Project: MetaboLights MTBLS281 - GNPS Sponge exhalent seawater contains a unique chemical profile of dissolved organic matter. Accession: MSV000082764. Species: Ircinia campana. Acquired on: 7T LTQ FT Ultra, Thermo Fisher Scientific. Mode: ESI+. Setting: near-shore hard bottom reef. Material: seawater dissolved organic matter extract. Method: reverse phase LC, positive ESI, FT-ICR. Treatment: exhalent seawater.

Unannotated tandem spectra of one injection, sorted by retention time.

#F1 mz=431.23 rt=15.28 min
strong (>30%): 373.1384 413.1474
medium (5-30%): 187.0404 227.1158 245.1904 395.1017 385.0014 169.0907
weak (<5%): 412.1354 369.1886

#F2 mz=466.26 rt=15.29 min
strong (>30%): 431.1787
medium (5-30%): 448.1633 449.1770 447.0478 421.1700
weak (<5%): 403.1207 430.1084 405.3805 456.4093 422.1873

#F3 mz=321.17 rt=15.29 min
strong (>30%): 303.0272
medium (5-30%): 275.1096 285.2032 257.2196 293.1378 321.1722 261.1365 229.0802
weak (<5%): 279.0905 243.2274

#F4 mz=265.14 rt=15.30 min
strong (>30%): 247.1093
medium (5-30%): 237.0995 219.1412 229.0675 205.1028 201.2182 221.0322 223.1941 209.0130 247.9623

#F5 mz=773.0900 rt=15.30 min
strong (>30%): 755.1987 754.5320
medium (5-30%): 753.8966 737.4238 727.9282 736.2635 569.2852 764.3668 728.4592 745.0372

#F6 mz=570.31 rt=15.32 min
strong (>30%): 552.1008 187.0046 425.0110 553.0746 535.0930 393.1465 447.1945
medium (5-30%): 491.2924 534.1452 403.2384

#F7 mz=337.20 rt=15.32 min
strong (>30%): 319.1005
medium (5-30%): 235.1873 301.0929 291.1053 305.0169 293.1534
weak (<5%): 277.1890 207.0792 320.0300 309.1372

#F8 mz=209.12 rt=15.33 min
strong (>30%): 191.0499 148.9268 163.0211
medium (5-30%): 150.9269 173.0294 166.9818 181.0463
weak (<5%): 145.0817 194.0870 157.9814

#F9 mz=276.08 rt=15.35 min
strong (>30%): 258.0569
medium (5-30%): 257.1412 230.1647 259.1150 248.1974 230.9679 216.1145 232.2441 201.9967 215.1178

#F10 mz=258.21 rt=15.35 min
strong (>30%): 240.1484 241.0392 213.0738
medium (5-30%): 216.0377 212.0535 215.1960 230.0092 198.1640 222.1808 230.9799

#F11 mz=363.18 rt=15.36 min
strong (>30%): 345.1050
medium (5-30%): 344.1991 327.1296 317.1509 326.2384 299.0105
weak (<5%): 303.2371 291.0796 318.1625 216.9775

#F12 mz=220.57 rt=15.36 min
strong (>30%): 203.0437 202.1273 179.0396
medium (5-30%): 175.1393 193.1272 177.0542 192.1882 177.9648 118.9094 164.8819

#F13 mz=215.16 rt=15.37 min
strong (>30%): 179.0452 197.0588
medium (5-30%): 187.1333 173.2022
weak (<5%): 169.1059 198.1062 171.2215 159.1083 155.1674 183.2305

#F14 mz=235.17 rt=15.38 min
strong (>30%): 217.0630
medium (5-30%): 175.0367 189.0333 178.9731 207.1026 193.0222 146.9920 172.9606 176.9969 199.0347

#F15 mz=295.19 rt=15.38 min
strong (>30%): 277.0720
medium (5-30%): 249.1626 259.1487 235.0896 237.0977 276.2614 251.1807 267.2350 253.1761
weak (<5%): 265.2720

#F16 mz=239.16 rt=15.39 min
strong (>30%): 221.0760 179.0309
medium (5-30%): 162.9951 193.1709 197.1726 203.0330 211.1545
weak (<5%): 177.0056 161.0771 195.1642

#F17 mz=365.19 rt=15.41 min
strong (>30%): 347.0592
medium (5-30%): 329.0819 346.2583 319.1240 348.0703 283.0142 337.0134
weak (<5%): 320.0379 301.0616 321.1468

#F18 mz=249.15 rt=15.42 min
strong (>30%): 231.0056
medium (5-30%): 249.1468 203.1265 193.0826 213.1445 187.1438 189.0326 221.0456 207.0649
weak (<5%): 174.9984

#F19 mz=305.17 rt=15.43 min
strong (>30%): 287.0798
medium (5-30%): 259.1039 207.1284 269.0758 231.0688 277.1570 150.9504 245.1304 189.2150 263.0084

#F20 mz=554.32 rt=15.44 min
strong (>30%): 536.0582 537.0007 261.1763 518.2274
medium (5-30%): 519.1441 509.1571 187.0452 403.2248 477.2472 535.2571

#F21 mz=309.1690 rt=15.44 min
strong (>30%): 291.0431
medium (5-30%): 263.0781 273.1207 290.1774 249.0668 292.0629
weak (<5%): 265.0783 281.0435 205.1912 245.0254

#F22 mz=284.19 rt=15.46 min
strong (>30%): 239.0407 266.0324
medium (5-30%): 267.0981 238.0423 242.2168 256.1602 223.9782
weak (<5%): 220.9103 240.1785 225.1376

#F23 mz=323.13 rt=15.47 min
strong (>30%): 263.0743 277.1070 305.1006 295.1265
medium (5-30%): 235.0318 267.1252 291.1046 287.1839
weak (<5%): 245.0873 252.9762

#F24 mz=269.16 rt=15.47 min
strong (>30%): 251.0969
medium (5-30%): 233.0836 217.0918 241.0913 223.0730 219.2225 201.0266 178.9810
weak (<5%): 189.1341 149.1100

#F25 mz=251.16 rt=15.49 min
strong (>30%): 233.0478
medium (5-30%): 204.9895 215.1570 191.2053 208.9814
weak (<5%): 207.0526 223.1503 187.0446 177.1356 234.1362

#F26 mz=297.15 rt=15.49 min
strong (>30%): 279.0858
medium (5-30%): 261.1037 237.0791 235.1069 197.0603 251.1832 233.0818 243.0840
weak (<5%): 265.0683 253.1743

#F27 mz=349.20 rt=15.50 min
strong (>30%): 331.0007
medium (5-30%): 313.1860 303.1374 285.1283 330.2083 304.1789 289.1551
weak (<5%): 332.0971 317.1571 251.0751

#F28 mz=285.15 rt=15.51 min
strong (>30%): 267.0515
medium (5-30%): 243.0731 233.1334 248.9714 165.0588 238.9947 223.1808
weak (<5%): 225.1635 268.0220 215.1060

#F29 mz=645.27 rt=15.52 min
strong (>30%): 627.0984 517.1849 499.1519
medium (5-30%): 609.2014 473.1636 411.2538 626.2900 429.3008 518.0408 627.9117

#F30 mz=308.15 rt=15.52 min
strong (>30%): 204.1120 290.0959
medium (5-30%): 232.1017 289.0745 266.0830 291.0567 218.1707 261.1308 113.9678 263.1082

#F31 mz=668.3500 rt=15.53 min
strong (>30%): 605.1816 650.0940 651.1288 389.1280 477.1276
medium (5-30%): 495.0414 632.0882 540.3470 615.1283 622.0162

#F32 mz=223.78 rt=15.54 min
strong (>30%): 205.0721 206.0324
medium (5-30%): 164.9895 177.0591 195.2005 163.0282 182.8608 181.0690 178.0140 179.0648

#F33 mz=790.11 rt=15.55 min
strong (>30%): 772.4112
medium (5-30%): 771.1512 592.9651 727.6592 754.0980 753.3126 610.5620 771.6559 712.1980 757.9775

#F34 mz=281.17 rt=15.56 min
strong (>30%): 263.0808
medium (5-30%): 235.0642 245.0999 253.0650 239.0588 221.0314 223.2052
weak (<5%): 236.9829 218.9936 264.2843

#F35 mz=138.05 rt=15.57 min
strong (>30%): 96.0243 110.0812 96.9678
medium (5-30%): 119.9295 68.9896 94.9707 81.0157
weak (<5%): 93.0404 88.0012 109.0119

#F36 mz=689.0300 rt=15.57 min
strong (>30%): 561.2278 671.2343 543.1999 670.1756
medium (5-30%): 345.1293 455.2708 473.2719 644.3776 645.3294 653.2492

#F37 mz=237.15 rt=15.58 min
strong (>30%): 219.0972
medium (5-30%): 191.0001 195.0700 177.0155 179.0207 181.0593 173.0371
weak (<5%): 209.1691 165.0825 201.0771

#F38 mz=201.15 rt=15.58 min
strong (>30%): 183.0745
medium (5-30%): 173.1686 159.0974 144.9945
weak (<5%): 128.9823 155.0444 159.9296 156.9526 184.0227 165.0350

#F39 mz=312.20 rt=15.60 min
strong (>30%): 294.0480 266.9781 295.1143
medium (5-30%): 266.1003 276.1741 284.1040 252.0143 280.0790 253.0169 269.1207

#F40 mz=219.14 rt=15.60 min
strong (>30%): 201.0344 203.0591 191.0308 177.0798
medium (5-30%): 159.1693 173.1320 201.9912 175.0841 118.9874 134.9902

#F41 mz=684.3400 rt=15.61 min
strong (>30%): 649.1434 667.0620
medium (5-30%): 665.9124 666.4169 539.2028 648.4081 521.1526 389.1493 647.4028 433.2108

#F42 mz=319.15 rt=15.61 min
strong (>30%): 301.1141
medium (5-30%): 273.0592 283.1632 265.1639 291.2347 255.1875 259.1328 275.2398
weak (<5%): 302.1833 274.3367

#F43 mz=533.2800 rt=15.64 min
strong (>30%): 515.0673
medium (5-30%): 497.3536 267.0598 489.3650 487.3379 524.6310 516.0791 469.2136 451.3876
weak (<5%): 502.4628

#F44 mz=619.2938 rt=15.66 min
strong (>30%): 601.2176 487.2005 459.1811
medium (5-30%): 531.1811 602.1580 575.2026 583.0523 341.2447 600.4159 460.4425

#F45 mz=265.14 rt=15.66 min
strong (>30%): 247.0405
medium (5-30%): 219.1154 205.0852 237.1675 221.1072 229.1696 222.9626
weak (<5%): 217.1790 181.0146 203.1262

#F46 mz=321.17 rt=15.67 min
strong (>30%): 303.1350
medium (5-30%): 285.2213 275.0014 233.2260 261.1255 257.0405 263.1855 277.1722
weak (<5%): 242.9712 219.0580

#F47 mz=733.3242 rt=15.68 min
strong (>30%): 605.2415 715.2125 587.3834
medium (5-30%): 473.3166 697.1712 671.4604 517.2098 715.8264 455.3018 389.3535

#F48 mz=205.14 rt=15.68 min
strong (>30%): 187.0222 86.9255 163.0238 145.0318
medium (5-30%): 177.0521 159.0023 134.9952 148.9785 160.9926 168.8984

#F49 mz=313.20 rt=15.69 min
strong (>30%): 295.1219
medium (5-30%): 267.2140 285.1285 268.2613 271.1423 277.1625 296.3504 257.1339
weak (<5%): 224.9625 281.1771

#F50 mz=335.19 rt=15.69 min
strong (>30%): 317.0469
medium (5-30%): 299.1086 289.0162
weak (<5%): 271.0347 275.1583 281.0100 207.1008 257.0410 265.0093 247.1142

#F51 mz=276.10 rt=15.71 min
strong (>30%): 258.0560
medium (5-30%): 248.1438 234.0384 230.2890 259.1489 216.1124 217.1591 244.1083 229.7630 205.0158

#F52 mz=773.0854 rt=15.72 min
strong (>30%): 755.0805 754.1683 729.2109
medium (5-30%): 711.4225 737.2856 736.4861 738.2175 647.1264 691.1827 659.2860

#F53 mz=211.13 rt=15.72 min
strong (>30%): 193.0347
medium (5-30%): 175.0462 169.0224 98.8970 150.9749 165.0139
weak (<5%): 183.0553 147.0193 133.0804 153.1280

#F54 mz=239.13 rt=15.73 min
strong (>30%): 163.0163 221.0028 179.0819
medium (5-30%): 193.0559
weak (<5%): 181.0062 203.2484 211.0639 196.9641 161.0576 195.0052

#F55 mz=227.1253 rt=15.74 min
strong (>30%): 209.0758
medium (5-30%): 166.9378 199.1265 185.1785 181.1118 190.9713 168.1810 183.1318 171.1296 195.0656

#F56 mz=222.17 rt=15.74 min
strong (>30%): 204.1021 204.9523 148.0444
medium (5-30%): 130.0038 194.0852 162.0946 116.0026 176.1933 88.0745 98.0326

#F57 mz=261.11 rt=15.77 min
strong (>30%): 243.0291
medium (5-30%): 218.9609 215.0623 233.0278 201.0306 203.1530 225.0988 217.0156 156.0802 204.9300

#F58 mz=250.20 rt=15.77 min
strong (>30%): 232.0565
medium (5-30%): 204.1657 208.1098 233.2019 206.0962 222.0361 194.1699 190.1308 178.0839 188.0353

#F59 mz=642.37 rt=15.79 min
strong (>30%): 624.1517 305.1796 447.2589 349.2514 625.1262
medium (5-30%): 403.1879 606.1672 597.2314 565.2281 581.0500

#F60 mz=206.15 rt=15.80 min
strong (>30%): 188.0269 87.9147 164.0806 86.9499 177.9902
medium (5-30%): 160.0009 162.8933 189.0764 145.9563 191.1530
